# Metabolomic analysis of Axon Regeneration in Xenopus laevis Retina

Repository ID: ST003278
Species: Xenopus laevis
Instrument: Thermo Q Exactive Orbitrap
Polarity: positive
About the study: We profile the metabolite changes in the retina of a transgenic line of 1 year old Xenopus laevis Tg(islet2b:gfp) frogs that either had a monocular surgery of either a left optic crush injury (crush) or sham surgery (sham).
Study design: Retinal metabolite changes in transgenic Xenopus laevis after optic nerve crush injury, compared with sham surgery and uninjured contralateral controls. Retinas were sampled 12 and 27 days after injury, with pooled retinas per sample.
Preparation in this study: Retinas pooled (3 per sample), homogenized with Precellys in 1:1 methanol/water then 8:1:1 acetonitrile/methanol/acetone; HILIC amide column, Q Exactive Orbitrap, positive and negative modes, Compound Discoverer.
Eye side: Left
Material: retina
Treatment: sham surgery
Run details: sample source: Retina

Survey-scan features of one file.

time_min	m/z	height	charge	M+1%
0.71	172.169	2.6e5	-	-
0.71	90.977	2.6e5	-	-
0.71	302.284	2.6e5	-	-
0.71	338.260	2.6e5	-	-
0.71	239.148	2.5e5	-	-
0.71	308.242	2.5e5	-	-
0.71	114.128	2.4e5	-	-
0.71	218.108	2.4e5	-	-
0.71	148.097	2.3e5	-	-
0.71	228.232	2.3e5	-	-
0.71	719.352	2.3e5	1	56
0.71	270.315	2.2e5	-	-
0.71	280.299	2.2e5	-	-
0.71	200.201	2.2e5	-	-
0.71	122.096	2.1e5	-	-
0.71	342.336	2.1e5	-	-
0.71	285.290	2.1e5	-	-
0.71	91.054	2.0e5	-	-
0.71	146.019	1.9e5	-	-
0.71	272.294	1.9e5	-	-
0.71	271.274	1.9e5	-	-
0.71	144.138	1.9e5	-	-
0.71	141.102	1.9e5	-	-
0.71	398.240	1.8e5	-	-
0.71	277.077	1.8e5	-	-
0.71	129.139	1.8e5	-	-
0.71	258.278	1.8e5	-	-
0.71	299.305	1.8e5	-	-
0.71	374.341	1.8e5	-	-
0.71	387.086	1.7e5	-	-
0.71	188.164	1.7e5	-	-
0.71	126.128	1.7e5	-	-
0.71	214.216	1.7e5	-	-
0.71	250.201	1.6e5	-	-
0.71	372.258	1.6e5	-	-
0.71	140.068	1.6e5	-	-
0.71	495.089	1.6e5	-	-
0.71	481.261	1.6e5	-	-
0.71	150.127	1.6e5	-	-
0.71	400.305	1.5e5	-	-
0.71	210.133	1.5e5	-	-
0.71	165.138	1.5e5	-	-
0.71	405.052	1.5e5	-	-
0.71	172.979	1.4e5	-	-
0.71	222.170	1.4e5	-	-
0.71	206.102	1.4e5	-	-
0.71	156.042	1.4e5	-	-
0.71	226.951	1.4e5	-	-
0.71	242.247	1.4e5	-	-
0.71	240.967	1.3e5	-	-
0.71	134.096	1.3e5	-	-
0.71	174.149	1.3e5	-	-
0.71	296.243	1.3e5	-	-
0.71	155.154	1.3e5	-	-
0.71	336.273	1.3e5	-	-
0.71	289.140	1.2e5	-	-
0.71	294.279	1.2e5	-	-
0.71	181.133	1.2e5	-	-
0.71	130.123	1.2e5	-	-
0.71	183.162	1.2e5	-	-
0.71	136.112	1.2e5	-	-
0.71	252.144	1.2e5	-	-
0.71	428.336	1.2e5	-	-
0.71	399.249	1.2e5	-	-
0.73	453.166	2.3e5	-	-
0.73	437.192	1.5e5	-	-
0.78	113.107	8.3e5	1	7
0.78	279.092	7.0e5	1	17
0.78	102.091	5.3e5	-	-
0.78	146.117	5.1e5	-	-
0.78	300.325	4.3e5	-	-
0.78	282.315	3.3e5	-	-
0.78	318.291	2.2e5	-	-
0.78	299.313	2.2e5	-	-
0.78	261.130	1.9e5	-	-
0.78	337.145	1.9e5	-	-
0.78	257.302	1.7e5	-	-
0.78	421.316	1.6e5	-	-
0.78	553.312	1.5e5	-	-
0.78	365.156	1.3e5	-	-
0.78	228.268	1.3e5	-	-
0.78	597.338	1.3e5	-	-
0.78	488.356	1.2e5	-	-
0.92	342.101	5.4e5	-	-
0.92	500.299	1.8e5	-	-
0.92	447.382	1.5e5	-	-
0.92	121.016	1.4e5	-	-
0.92	173.029	1.2e5	-	-
0.94	103.095	1.3e6	-	-
0.94	597.338	1.3e6	1	38
0.94	365.156	1.3e6	1	19
0.94	553.312	1.3e6	1	32
0.94	119.118	1.3e6	-	-
0.94	487.359	1.2e6	-	-
0.94	228.268	1.2e6	1	13
0.94	132.102	1.2e6	-	-
0.94	414.214	1.2e6	1	30
0.94	179.063	1.2e6	-	-
0.94	299.120	1.2e6	1	21
0.94	493.312	1.1e6	1	26
0.94	409.182	1.1e6	1	16
0.94	415.302	1.1e6	1	20
0.94	106.046	1.1e6	-	-
0.94	296.294	1.1e6	1	18
0.94	118.123	1.1e6	-	-
0.94	100.112	1.1e6	-	-
0.94	203.175	1.1e6	-	-
0.94	393.208	1.1e6	1	17
0.94	90.977	1.1e6	-	-
0.94	273.166	1.0e6	-	-
0.94	587.273	1.0e6	1	36
0.94	449.286	1.0e6	1	22
0.94	337.145	1.0e6	1	19
0.94	318.278	1.0e6	1	18
0.94	277.113	1.0e6	1	19
0.94	301.074	1.0e6	-	-
0.94	631.299	9.8e5	1	30
0.94	399.249	9.7e5	1	18
0.94	321.130	9.6e5	-	-
0.94	270.278	9.6e5	-	-
0.94	459.328	9.5e5	1	19
0.94	312.289	9.4e5	1	19
0.94	527.273	9.2e5	1	29
0.94	473.263	8.8e5	1	35
0.94	116.107	8.7e5	-	-
0.94	641.364	8.7e5	1	42
0.94	219.094	8.6e5	-	-
0.94	537.338	8.5e5	1	34
0.94	132.003	8.5e5	-	-
0.94	473.343	8.5e5	1	25
0.94	173.107	8.4e5	-	-
0.94	434.311	8.4e5	1	29
0.94	453.208	8.0e5	-	-
0.94	429.317	8.0e5	1	30
0.94	277.104	7.9e5	-	-
0.94	125.107	7.9e5	-	-
0.94	141.138	7.9e5	-	-
0.94	675.325	7.8e5	1	44
0.94	509.286	7.7e5	1	22
0.94	314.304	7.7e5	-	-
0.94	399.307	7.7e5	1	25
0.94	208.117	7.7e5	-	-
0.94	139.123	7.6e5	-	-
0.94	581.364	7.5e5	1	28
0.94	155.144	7.4e5	-	-
0.94	479.358	7.4e5	1	30
0.94	326.377	7.4e5	1	22
0.94	571.299	7.2e5	1	22
0.94	483.247	7.2e5	1	29
0.94	543.247	7.2e5	1	35
0.94	153.138	7.1e5	-	-
0.94	111.092	7.1e5	-	-
0.94	388.253	6.8e5	-	-
0.94	300.201	6.8e5	-	-
0.94	344.227	6.7e5	-	-
0.94	146.980	6.6e5	-	-
0.94	401.286	6.6e5	1	22
0.94	121.974	6.5e5	-	-
0.94	547.359	6.5e5	1	35
0.94	483.164	6.4e5	1	30
0.94	81.988	6.3e5	-	-
0.94	349.273	6.2e5	-	-
0.94	220.090	6.2e5	-	-
0.94	685.390	6.2e5	1	38
0.94	526.430	6.1e5	-	-
0.94	576.408	6.0e5	1	30
0.94	531.385	6.0e5	-	-
0.94	488.356	6.0e5	1	25
0.94	482.404	6.0e5	1	28
0.94	719.351	6.0e5	1	19
0.94	348.325	5.9e5	-	-
0.94	445.312	5.8e5	1	24
0.94	503.333	5.8e5	-	-
0.94	228.101	5.8e5	-	-
0.94	102.128	5.6e5	-	-
0.94	140.068	5.6e5	-	-
0.94	620.435	5.5e5	1	30
0.94	371.276	5.5e5	-	-
0.94	477.342	5.5e5	1	29
0.94	503.354	5.5e5	1	26
0.94	532.382	5.5e5	1	39
0.94	437.234	5.5e5	-	-
0.94	497.234	5.3e5	-	-
0.94	385.291	5.3e5	-	-
0.94	114.111	5.2e5	-	-
0.94	438.378	5.2e5	-	-
0.94	566.344	5.2e5	1	31
0.94	654.396	5.2e5	1	31
0.94	432.278	5.0e5	1	31
0.94	519.328	5.0e5	-	-
0.94	615.325	4.9e5	1	42
0.94	533.343	4.9e5	-	-
0.94	242.283	4.9e5	-	-
0.94	516.294	4.9e5	1	30
0.94	108.081	4.8e5	-	-
0.94	512.414	4.7e5	-	-
0.94	591.385	4.7e5	-	-
0.94	285.327	4.7e5	-	-
0.94	499.221	4.7e5	-	-
0.94	166.086	4.6e5	-	-
